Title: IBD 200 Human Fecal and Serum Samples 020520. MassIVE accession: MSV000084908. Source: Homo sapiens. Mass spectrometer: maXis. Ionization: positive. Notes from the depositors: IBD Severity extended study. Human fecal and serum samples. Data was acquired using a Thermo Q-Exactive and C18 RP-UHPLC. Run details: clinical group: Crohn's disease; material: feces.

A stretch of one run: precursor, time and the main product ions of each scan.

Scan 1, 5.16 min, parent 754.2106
"mass/charge","Height %"
"89.0565","24.4"
"102.0661","18.5"
"124.0785","18.4"
"133.0836","100.0"
"146.0899","27.4"
"155.0986","18.4"
"177.1099","43.5"
"188.1016","15.7"
"210.1133","13.2"
"221.1362","12.9"

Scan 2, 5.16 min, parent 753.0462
"mass/charge","Height %"
"73.0282","11.2"
"89.0581","53.3"
"102.0665","14.2"
"124.0781","32.5"
"133.0835","100.0"
"144.0726","11.4"
"146.0909","27.9"
"166.0871","26.5"
"177.1091","41.4"
"236.1252","11.8"

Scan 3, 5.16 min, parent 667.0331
"mass/charge","Height %"
"89.0583","67.0"
"102.0652","60.7"
"124.0784","46.7"
"133.0835","100.0"
"144.0753","21.8"
"146.0906","38.1"
"155.0967","32.1"
"166.0884","23.8"
"177.1092","79.3"
"188.1014","32.2"

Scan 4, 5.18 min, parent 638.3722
"mass/charge","Height %"
"89.0580","48.6"
"102.0659","35.5"
"124.0783","40.1"
"133.0837","100.0"
"144.0742","27.7"
"146.0917","24.5"
"166.0863","25.5"
"177.1103","81.0"
"188.1005","20.0"
"221.1357","28.1"

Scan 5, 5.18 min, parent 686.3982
"mass/charge","Height %"
"89.0579","40.2"
"102.0652","27.6"
"124.0783","38.7"
"133.0834","100.0"
"144.0733","17.8"
"146.0913","27.9"
"155.0960","20.1"
"166.0874","23.9"
"177.1092","49.7"
"188.1015","28.6"

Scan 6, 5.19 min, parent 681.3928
"mass/charge","Height %"
"89.0580","62.5"
"102.0653","27.1"
"124.0784","33.1"
"133.0836","100.0"
"146.0922","34.3"
"166.0876","28.9"
"168.1038","23.5"
"177.1092","96.3"
"188.1007","23.6"
"221.1349","31.0"

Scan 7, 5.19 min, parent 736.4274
"mass/charge","Height %"
"80.0525","16.8"
"87.0433","13.7"
"89.0583","42.2"
"102.0647","13.8"
"124.0792","40.3"
"133.0838","100.0"
"144.0735","18.7"
"146.0912","23.5"
"177.1105","43.7"
"644.0253","13.6"

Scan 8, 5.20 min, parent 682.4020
"mass/charge","Height %"
"89.0579","47.3"
"102.0653","33.6"
"124.0786","52.1"
"133.0832","100.0"
"146.0914","27.8"
"166.0875","19.5"
"168.1048","16.9"
"177.1100","63.1"
"188.0981","18.6"
"221.1363","19.0"

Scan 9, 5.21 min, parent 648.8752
"mass/charge","Height %"
"89.0579","51.2"
"102.0654","29.3"
"124.0781","43.7"
"133.0838","100.0"
"146.0903","26.4"
"155.0964","20.8"
"166.0868","31.3"
"168.1042","19.7"
"177.1093","69.6"
"221.1353","27.0"

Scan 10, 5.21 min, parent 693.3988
"mass/charge","Height %"
"89.0573","43.6"
"102.0647","32.7"
"124.0785","34.7"
"133.0835","100.0"
"144.0742","28.8"
"146.0910","29.1"
"155.0956","24.5"
"166.0872","21.5"
"177.1088","54.0"
"221.1371","20.5"

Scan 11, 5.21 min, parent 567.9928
"mass/charge","Height %"
"73.0278","41.4"
"80.0527","18.9"
"89.0577","83.7"
"102.0650","30.6"
"124.0779","34.5"
"133.0826","100.0"
"144.0739","16.7"
"146.0918","20.7"
"166.0871","17.0"
"177.1089","41.1"

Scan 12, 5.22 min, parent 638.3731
"mass/charge","Height %"
"73.0278","16.0"
"89.0580","72.7"
"102.0657","26.8"
"124.0780","49.3"
"133.0834","100.0"
"144.0746","24.1"
"146.0916","18.8"
"166.0878","22.3"
"177.1098","52.3"
"188.0990","19.9"

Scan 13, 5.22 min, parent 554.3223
"mass/charge","Height %"
"73.0267","21.4"
"89.0581","37.6"
"102.0647","28.1"
"124.0781","51.6"
"133.0833","100.0"
"166.0893","24.1"
"177.1083","50.1"
"511.2038","39.6"
"529.2113","69.4"
"530.2151","20.9"

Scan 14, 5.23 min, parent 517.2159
"mass/charge","Height %"
"71.0487","7.2"
"89.0596","16.7"
"102.0681","12.1"
"133.0821","10.4"
"142.9352","100.0"
"144.9320","6.0"
"177.1084","9.8"
"277.0988","6.6"
"397.2615","8.4"
"517.2193","13.3"

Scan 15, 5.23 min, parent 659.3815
"mass/charge","Height %"
"89.0577","58.3"
"102.0658","51.7"
"124.0784","58.8"
"133.0836","100.0"
"146.0916","47.3"
"166.0873","35.1"
"168.1039","24.2"
"177.1102","90.6"
"188.1013","28.7"
"221.1362","26.5"

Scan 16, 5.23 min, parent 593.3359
"mass/charge","Height %"
"80.0532","14.5"
"89.0579","53.7"
"102.0651","37.5"
"124.0788","34.4"
"133.0835","100.0"
"144.0751","19.1"
"146.0916","23.7"
"166.0868","29.0"
"177.1093","54.1"
"529.2082","16.7"

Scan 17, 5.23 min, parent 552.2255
"mass/charge","Height %"
"89.0579","32.5"
"102.0659","32.5"
"124.0780","21.7"
"133.0831","100.0"
"144.0746","18.5"
"146.0901","18.8"
"177.1097","34.9"
"493.1928","19.0"
"511.2003","49.6"
"529.2131","61.6"

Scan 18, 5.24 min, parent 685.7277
"mass/charge","Height %"
"89.0583","52.7"
"102.0659","30.0"
"124.0785","46.5"
"133.0836","100.0"
"144.0739","30.6"
"146.0913","44.2"
"155.0960","20.4"
"166.0882","34.4"
"177.1096","62.9"
"221.1358","25.1"

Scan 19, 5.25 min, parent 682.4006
"mass/charge","Height %"
"89.0583","45.3"
"102.0657","29.5"
"124.0789","33.1"
"133.0837","100.0"
"144.0755","13.4"
"146.0912","20.4"
"166.0872","16.9"
"177.1093","48.9"
"188.1014","12.7"
"221.1356","16.5"

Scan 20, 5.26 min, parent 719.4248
"mass/charge","Height %"
"89.0579","41.3"
"124.0788","52.6"
"133.0832","100.0"
"144.0740","19.0"
"146.0913","27.6"
"155.0956","30.4"
"168.1046","23.3"
"177.1090","83.6"
"221.1337","21.7"
"232.1256","18.2"

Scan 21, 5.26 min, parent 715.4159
"mass/charge","Height %"
"89.0570","31.3"
"102.0655","25.5"
"124.0787","50.0"
"133.0833","100.0"
"144.0747","23.2"
"146.0921","23.1"
"155.0945","22.3"
"168.1024","22.7"
"177.1091","50.8"
"221.1364","34.6"

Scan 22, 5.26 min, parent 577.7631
"mass/charge","Height %"
"73.0276","30.2"
"89.0579","98.3"
"102.0653","55.1"
"124.0773","50.4"
"133.0834","100.0"
"144.0734","31.1"
"166.0872","29.7"
"177.1098","50.1"
"188.0993","22.0"
"221.1348","15.2"

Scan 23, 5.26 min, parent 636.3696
"mass/charge","Height %"
"89.0585","57.6"
"102.0661","36.7"
"124.0782","48.1"
"133.0832","100.0"
"144.0739","29.5"
"146.0914","37.4"
"155.0969","22.9"
"166.0882","33.8"
"177.1090","71.1"
"188.0999","30.2"

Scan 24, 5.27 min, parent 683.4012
"mass/charge","Height %"
"89.0579","52.6"
"102.0647","25.2"
"124.0781","38.1"
"133.0829","100.0"
"146.0910","30.1"
"155.0976","23.1"
"166.0884","21.2"
"177.1090","64.8"
"188.1011","18.7"
"221.1353","21.7"

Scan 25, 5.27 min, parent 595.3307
"mass/charge","Height %"
"89.0586","57.9"
"102.0656","47.5"
"124.0784","71.7"
"133.0832","100.0"
"144.0738","30.4"
"146.0917","33.7"
"166.0881","25.6"
"177.1102","59.7"
"210.1140","18.0"
"221.1338","17.8"

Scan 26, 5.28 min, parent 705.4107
"mass/charge","Height %"
"89.0577","29.9"
"102.0654","29.9"
"124.0785","43.3"
"133.0833","100.0"
"144.0744","24.8"
"146.0910","26.0"
"177.1081","70.4"
"188.1016","24.4"
"199.1224","22.4"
"644.0129","27.5"

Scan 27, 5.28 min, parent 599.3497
"mass/charge","Height %"
"89.0579","72.6"
"102.0659","37.9"
"124.0775","42.1"
"133.0831","100.0"
"144.0743","22.7"
"146.0914","36.8"
"155.0962","37.0"
"166.0860","25.9"
"177.1089","68.3"
"188.1006","29.4"

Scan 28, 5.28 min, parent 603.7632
"mass/charge","Height %"
"89.0579","62.9"
"102.0652","35.4"
"124.0784","41.5"
"133.0829","100.0"
"144.0749","32.9"
"155.0956","21.9"
"166.0868","18.9"
"177.1101","40.2"
"210.1149","20.0"
"221.1327","20.3"

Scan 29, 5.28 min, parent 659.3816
"mass/charge","Height %"
"89.0584","48.5"
"102.0658","42.0"
"124.0782","49.9"
"133.0827","100.0"
"146.0904","34.8"
"155.0964","20.1"
"166.0879","24.2"
"177.1094","76.9"
"188.0993","20.2"
"221.1336","24.9"

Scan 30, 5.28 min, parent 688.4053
"mass/charge","Height %"
"89.0575","41.5"
"102.0656","39.0"
"124.0785","51.3"
"133.0841","100.0"
"146.0914","30.1"
"155.0958","21.1"
"166.0854","23.5"
"177.1093","71.7"
"188.0990","27.4"
"221.1360","21.9"
